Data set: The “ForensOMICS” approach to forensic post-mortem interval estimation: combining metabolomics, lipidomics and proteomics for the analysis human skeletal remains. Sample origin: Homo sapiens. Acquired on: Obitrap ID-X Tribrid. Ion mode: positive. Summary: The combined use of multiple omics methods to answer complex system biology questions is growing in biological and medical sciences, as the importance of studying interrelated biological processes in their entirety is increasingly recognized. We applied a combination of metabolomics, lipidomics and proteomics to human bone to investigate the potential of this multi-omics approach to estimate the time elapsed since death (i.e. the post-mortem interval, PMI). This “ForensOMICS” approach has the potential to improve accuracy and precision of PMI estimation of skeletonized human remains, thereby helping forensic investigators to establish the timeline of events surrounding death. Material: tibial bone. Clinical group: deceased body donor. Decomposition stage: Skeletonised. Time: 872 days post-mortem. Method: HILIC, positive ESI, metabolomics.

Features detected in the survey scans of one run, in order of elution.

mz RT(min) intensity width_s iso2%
297.166 2.42 8.8e5 10 -
398.289 2.42 5.5e5 9 -
170.117 2.43 3.9e6 5 -
226.143 2.43 3.3e6 5 -
210.109 2.44 1.1e6 4 -
220.132 2.44 6.6e5 6 -
188.127 2.44 6.2e5 4 -
142.122 2.44 5.4e5 4 -
308.221 2.47 8.5e7 3 2
324.216 2.47 3.9e6 9 2
306.206 2.47 1.3e6 5 49
130.159 2.47 9.7e5 10 -
126.054 2.47 5.7e5 6 -
659.480 2.48 1.1e6 8 -
296.170 2.48 6.1e5 3 -
189.094 2.54 7.4e5 5 -
681.492 2.55 9.7e5 12 -
637.467 2.55 9.0e5 18 -
549.414 2.55 5.6e5 18 -
369.225 2.57 8.7e5 12 -
309.205 2.58 1.6e6 6 -
362.253 2.58 1.1e6 5 -
615.453 2.58 8.7e5 18 -
396.240 2.60 6.1e5 4 -
327.215 2.60 5.7e5 7 -
293.210 2.61 4.7e6 4 -
311.221 2.61 3.4e6 4 -
275.200 2.61 1.5e6 4 10
349.258 2.61 1.5e6 4 -
364.269 2.61 1.0e6 3 -
347.242 2.61 9.9e5 5 -
329.231 2.61 9.6e5 5 -
228.159 2.61 9.4e5 4 -
291.195 2.61 8.6e5 5 -
351.216 2.61 7.6e5 4 -
246.169 2.61 7.4e5 4 -
428.372 2.61 7.3e5 3 -
504.403 2.61 6.8e5 4 -
335.221 2.61 6.5e5 4 -
144.982 2.61 6.4e5 4 -
198.112 2.61 6.1e5 4 -
331.247 2.61 6.0e5 5 -
371.254 2.61 5.7e5 3 -
490.388 2.61 5.5e5 4 -
463.254 2.61 5.5e5 4 -
211.132 2.61 5.3e5 5 -
604.455 2.62 4.2e6 4 9
602.440 2.62 1.7e6 4 -
226.143 2.62 1.5e6 4 -
386.236 2.62 9.6e5 4 -
448.341 2.62 8.0e5 3 -
382.295 2.62 7.7e5 3 -
368.316 2.62 7.5e5 3 -
208.133 2.62 6.6e5 4 -
462.357 2.62 6.4e5 3 -
414.284 2.62 6.3e5 7 -
588.460 2.62 5.9e5 4 -
356.315 2.62 5.3e5 3 -
324.216 2.63 5.5e6 3 -
388.253 2.63 4.7e6 5 -
434.326 2.63 1.3e6 4 -
239.148 2.64 7.0e6 3 -
432.279 2.64 3.8e6 4 5
476.305 2.64 3.4e6 4 8
344.227 2.64 3.3e6 4 -
520.331 2.64 3.0e6 4 -
283.174 2.64 2.7e6 4 -
564.357 2.64 2.2e6 3 -
300.201 2.64 1.7e6 3 -
327.200 2.64 1.4e6 4 -
420.310 2.64 8.8e5 4 -
230.117 2.64 8.3e5 3 -
393.209 2.64 7.5e5 4 -
261.130 2.64 6.2e5 3 -
354.300 2.64 5.9e5 3 -
305.156 2.64 5.8e5 3 -
371.227 2.64 5.7e5 4 -
350.232 2.64 5.7e5 4 -
349.183 2.64 5.6e5 3 -
437.235 2.64 5.4e5 4 -
195.122 2.65 1.9e7 3 -
468.367 2.65 5.7e6 4 4
340.284 2.65 1.6e6 3 -
428.336 2.65 1.4e6 4 -
133.085 2.65 1.4e6 3 -
292.226 2.65 1.4e6 3 -
398.289 2.65 1.3e6 5 -
160.169 2.65 8.4e5 3 -
173.461 2.65 6.9e5 2 -
398.326 2.65 5.6e5 4 -
177.112 2.65 5.5e5 3 -
308.221 2.66 9.5e7 3 2
608.383 2.66 1.9e6 4 -
696.435 2.66 1.3e6 3 -
217.104 2.66 1.2e6 3 -
166.086 2.66 6.9e5 4 -
300.289 2.67 4.1e7 3 2
306.205 2.67 2.3e6 4 22
278.211 2.67 2.0e6 2 -
652.409 2.67 1.8e6 4 -
406.295 2.67 1.1e6 5 -
294.205 2.67 1.1e6 5 -
740.461 2.67 1.0e6 3 -
423.274 2.67 1.0e6 3 -
401.261 2.67 8.2e5 3 -
445.287 2.67 7.6e5 4 -
392.279 2.67 7.6e5 5 -
784.488 2.67 7.4e5 2 -
290.211 2.67 7.1e5 3 -
378.263 2.67 6.7e5 3 -
322.200 2.67 6.3e5 8 -
828.514 2.67 6.2e5 2 -
414.321 2.67 6.0e5 4 -
130.159 2.68 2.1e6 8 -
454.352 2.68 1.4e6 4 -
230.211 2.68 8.8e5 3 -
437.300 2.70 3.9e6 4 3
298.273 2.70 1.6e6 4 -
484.362 2.70 9.1e5 7 -
126.055 2.70 7.3e5 10 -
440.336 2.70 1.1e6 5 -
188.200 2.70 9.1e5 3 -
489.313 2.70 8.3e5 5 -
467.300 2.70 6.6e5 5 -
151.096 2.72 3.0e6 4 -
312.252 2.73 1.0e7 5 -
173.078 2.73 2.4e6 4 -
280.190 2.73 1.9e6 3 -
511.326 2.73 7.3e5 5 -
264.195 2.73 6.9e5 5 -
272.258 2.74 4.8e6 4 -
533.339 2.74 1.0e6 5 -
257.222 2.75 3.1e6 3 -
577.365 2.75 1.7e6 4 -
555.352 2.75 1.5e6 4 -
481.362 2.75 8.5e5 3 -
314.268 2.76 6.2e6 7 2
599.378 2.76 1.6e6 5 -
409.269 2.77 2.6e6 5 3
621.391 2.77 1.7e6 5 -
260.221 2.77 7.8e5 3 -
341.279 2.78 2.5e6 5 3
252.159 2.78 2.0e6 3 -
431.311 2.78 7.0e5 5 -
153.065 2.78 6.2e5 4 -
643.404 2.80 1.8e6 5 -
323.232 2.80 7.6e5 3 -
665.417 2.81 2.0e6 5 -
687.932 2.81 1.3e6 6 -
238.143 2.83 1.5e6 4 -
121.039 2.84 4.5e6 3 -
139.050 2.84 2.3e6 3 -
687.430 2.84 1.7e6 6 -
709.443 2.84 1.6e6 6 -
216.195 2.84 1.5e6 4 -
478.974 2.84 1.1e6 5 -
130.159 2.85 1.7e6 5 -
731.456 2.85 1.6e6 4 -
493.649 2.85 1.3e6 5 -
310.237 2.85 6.9e5 8 -
126.054 2.85 5.9e5 4 -
753.469 2.87 1.7e6 4 -
286.237 2.88 3.3e6 6 -
522.999 2.88 1.7e6 6 -
243.206 2.88 1.7e6 3 -
508.324 2.88 1.5e6 5 -
775.482 2.88 1.3e6 6 -
797.495 2.88 1.3e6 6 -
537.675 2.88 1.3e6 6 -
314.268 2.90 1.3e6 5 -
358.294 2.90 7.3e5 5 -
552.350 2.91 1.6e6 5 -
231.097 2.91 6.3e5 4 -
567.025 2.93 2.3e6 4 -
581.700 2.93 1.7e6 4 -
596.376 2.93 1.5e6 2 -
841.521 2.93 1.5e6 4 -
819.508 2.93 1.4e6 5 -
863.534 2.93 1.2e6 2 -
611.051 2.93 8.7e5 6 -
432.279 2.93 8.6e5 4 -
324.216 2.93 7.4e5 6 -
476.305 2.93 7.2e5 4 -
520.331 2.93 6.9e5 4 -
601.437 2.93 6.9e5 2 -
885.546 2.93 6.8e5 2 -
667.477 2.93 6.4e5 8 -
645.464 2.93 6.3e5 8 -
907.560 2.93 5.8e5 2 -
792.058 2.93 5.4e5 2 -
130.159 2.94 6.4e6 4 -
313.247 2.94 2.1e6 4 -
220.117 2.94 2.0e6 4 -
124.039 2.94 7.9e5 3 -
329.251 2.98 5.7e5 13 -
244.226 2.99 2.7e6 4 -
381.238 2.99 7.6e5 3 -
145.097 3.03 6.3e6 5 -
127.086 3.03 8.6e5 5 -
103.086 3.03 6.8e5 5 -
242.211 3.03 6.7e5 6 -
328.247 3.07 3.0e6 13 -
252.159 3.08 8.7e5 4 -
485.260 3.12 5.6e5 3 -
243.133 3.13 1.1e6 4 -
355.258 3.13 9.2e5 5 -
330.263 3.16 8.0e6 4 2
323.232 3.16 1.6e6 5 2
258.206 3.16 7.5e5 5 -
324.216 3.16 5.7e5 8 -
302.232 3.17 9.1e5 5 -
316.284 3.26 1.1e6 5 -
115.123 3.26 7.0e5 4 -
126.055 3.26 6.5e5 17 -
197.092 3.27 5.9e5 5 -
236.100 3.28 1.1e6 5 -
275.109 3.34 5.3e5 4 -
158.081 3.35 5.4e5 4 -
188.128 3.36 1.2e6 5 -
330.263 3.37 1.4e6 6 3
153.138 3.41 8.0e5 4 -
126.054 3.46 5.6e5 3 -
139.050 3.49 1.3e7 5 -
121.039 3.49 5.7e5 4 -
126.054 3.52 6.0e5 3 -
283.212 3.53 1.7e6 5 -
288.216 3.56 1.1e6 6 -
126.054 3.61 5.4e5 8 -
116.070 3.71 2.2e6 4 -
211.143 3.73 8.2e5 6 -
174.123 3.74 6.1e5 5 -
126.055 3.76 5.4e5 23 -
105.070 3.78 9.4e5 5 -
347.262 4.01 5.3e5 28 -
102.102 4.03 2.0e6 2 -
102.102 4.06 1.5e6 3 -
346.258 4.09 2.8e6 28 -
130.086 4.09 1.9e6 5 -
130.159 4.09 1.4e6 27 -
160.108 4.10 2.0e7 4 -
232.154 4.14 9.8e5 7 -
143.081 4.25 8.0e5 5 -
130.159 4.30 1.2e6 11 -
615.453 4.30 8.9e5 158 -
681.492 4.30 8.8e5 135 -
703.506 4.30 8.6e5 100 -
725.519 4.30 7.9e5 53 -
637.968 4.30 7.3e5 15 -
659.981 4.30 6.7e5 50 -
194.117 4.30 6.6e5 5 -
748.033 4.30 5.8e5 10 -
593.942 4.30 5.6e5 92 -
195.087 4.41 1.8e6 5 -
118.122 4.41 1.3e6 5 -
130.159 4.41 1.1e6 6 -
637.466 4.54 9.9e5 84 -
571.427 4.54 7.3e5 165 -
747.532 4.54 6.9e5 53 -
549.414 4.54 6.1e5 149 -
769.544 4.54 6.0e5 36 -
689.490 4.54 5.4e5 27 -
623.451 4.54 5.3e5 26 -
187.143 4.57 2.4e6 6 -
593.440 4.57 8.8e5 159 -
130.159 4.63 1.2e6 8 -
126.055 4.63 5.9e5 28 -
260.221 4.75 6.1e5 6 -
130.159 4.78 7.7e5 3 -
128.081 4.88 1.2e6 5 -
130.159 4.90 9.0e5 4 -
130.159 5.02 1.2e6 11 -
492.244 5.12 1.0e6 7 4
137.045 5.14 1.7e6 5 -
130.159 5.15 1.2e6 6 -
114.066 5.20 1.7e6 8 -
174.123 5.25 5.8e5 6 -
160.133 5.28 1.8e6 6 -
130.159 5.28 1.2e6 6 -
121.064 5.40 3.6e6 5 -
130.159 5.40 1.3e6 7 -
138.091 5.40 5.4e5 5 -
104.107 5.47 1.2e7 6 -
130.159 5.51 8.2e5 5 -
160.133 5.59 6.0e5 7 -
130.159 5.75 1.4e6 9 -
130.158 5.85 1.2e6 5 -
130.158 6.07 1.4e6 13 -
130.159 6.09 8.3e5 3 -
130.097 6.18 4.3e6 9 -
112.086 6.19 7.6e5 6 -
204.122 6.30 1.6e6 7 -
130.159 6.30 1.0e6 5 -
130.159 6.35 1.6e6 13 -
155.081 6.40 2.1e6 7 -
168.113 6.42 5.8e5 6 -
493.228 6.53 1.8e6 6 5
146.117 6.65 1.1e7 6 -
130.159 6.65 1.2e6 5 -
130.159 6.74 1.1e6 5 -
130.159 6.80 1.2e6 10 -
137.070 6.80 7.8e5 4 -
549.265 6.80 5.7e5 5 -
493.228 6.84 5.0e6 6 5
190.143 6.87 1.4e6 5 -
112.050 7.00 1.1e6 5 -
130.159 7.05 7.0e5 3 -
471.795 7.06 8.1e5 29 4
494.811 7.07 1.5e6 12 -
130.159 7.13 7.7e5 7 -
303.883 7.17 5.8e5 14 -
713.312 7.29 5.7e5 5 9
130.158 7.30 7.2e5 8 -
118.097 7.30 6.8e5 2 -
116.081 7.36 6.8e5 4 -
550.249 7.36 2.3e6 4 6
154.097 7.42 8.7e5 4 -
123.055 7.47 4.2e6 2 -
141.065 7.51 1.7e7 5 -
123.055 7.51 7.9e6 4 -
146.092 7.51 1.3e6 5 -
130.159 7.51 6.3e5 9 -
713.312 7.59 1.2e6 5 9
145.133 7.66 5.7e5 5 -
550.249 7.74 4.1e6 5 6
118.086 7.77 9.7e5 2 -
118.086 7.80 1.6e6 3 -
159.123 7.99 5.8e5 4 -
132.101 8.10 7.0e5 8 -
166.086 8.12 1.4e6 7 -
120.080 8.12 8.2e5 8 -
241.997 8.13 6.2e5 5 21
145.108 8.14 3.9e6 4 -
290.846 8.15 1.5e6 6 26
206.885 8.15 9.9e5 6 -
542.730 8.15 7.4e5 5 49
122.924 8.15 7.3e5 6 -
144.101 8.37 1.5e8 4 -
287.196 8.37 1.1e6 2 -
202.154 8.37 8.7e5 4 8
132.101 8.37 8.1e5 6 -
166.083 8.37 6.6e5 2 -
118.086 8.44 2.8e7 5 -
119.089 8.44 1.6e6 5 -
118.086 8.58 7.9e5 3 -
162.112 8.66 4.7e6 6 1
872.829 8.95 5.9e5 6 -
974.810 8.96 1.0e6 6 6
226.951 8.98 1.0e7 5 1
430.913 8.98 3.9e6 6 2
362.926 8.98 2.6e6 6 2
158.964 8.98 2.5e6 5 1
498.900 8.98 2.4e6 6 3
566.887 8.98 2.4e6 6 3
634.874 8.98 1.8e6 6 -
702.861 8.98 1.7e6 6 4
770.849 8.98 1.7e6 6 4
838.835 8.98 1.5e6 6 -
906.823 8.98 1.2e6 6 -
940.817 8.98 5.6e5 6 -
294.938 8.98 5.2e5 6 -
202.129 9.15 1.1e6 4 -
116.070 9.16 9.0e5 5 -
162.112 9.16 7.7e5 4 -
143.081 9.55 1.4e6 4 -
236.149 9.56 8.8e5 4 -
226.951 9.60 5.8e5 29 -
126.055 11.21 6.6e5 15 -
126.055 11.39 7.0e5 16 -
126.055 11.56 5.5e5 2 -
126.055 11.76 7.7e5 12 -
126.055 11.93 7.0e5 5 -
126.055 12.06 7.3e5 3 -
126.055 12.10 7.3e5 2 -
126.055 12.56 1.1e6 15 -
126.055 12.82 1.1e6 14 -
126.055 12.98 9.2e5 2 -
126.055 13.21 1.0e6 3 -
126.055 13.25 1.1e6 3 -
126.055 13.48 1.4e6 43 -
125.986 13.48 6.5e5 6 -
143.996 13.70 1.4e6 36 -
125.986 13.74 3.8e6 9 1
167.012 13.74 9.1e5 29 -
255.943 13.74 5.7e5 19 -
232.927 13.74 5.5e5 20 2
125.986 13.78 3.3e6 2 -
125.986 13.99 2.2e6 2 -
126.055 14.00 1.3e6 4 -
126.055 14.43 1.4e6 24 -
125.986 14.49 1.4e6 4 -
126.055 14.50 1.2e6 2 -
126.055 14.53 1.3e6 5 -
126.055 14.62 1.7e6 8 -
125.986 14.62 1.5e6 14 -
126.055 14.81 1.5e6 10 -
125.986 14.85 1.2e6 6 -
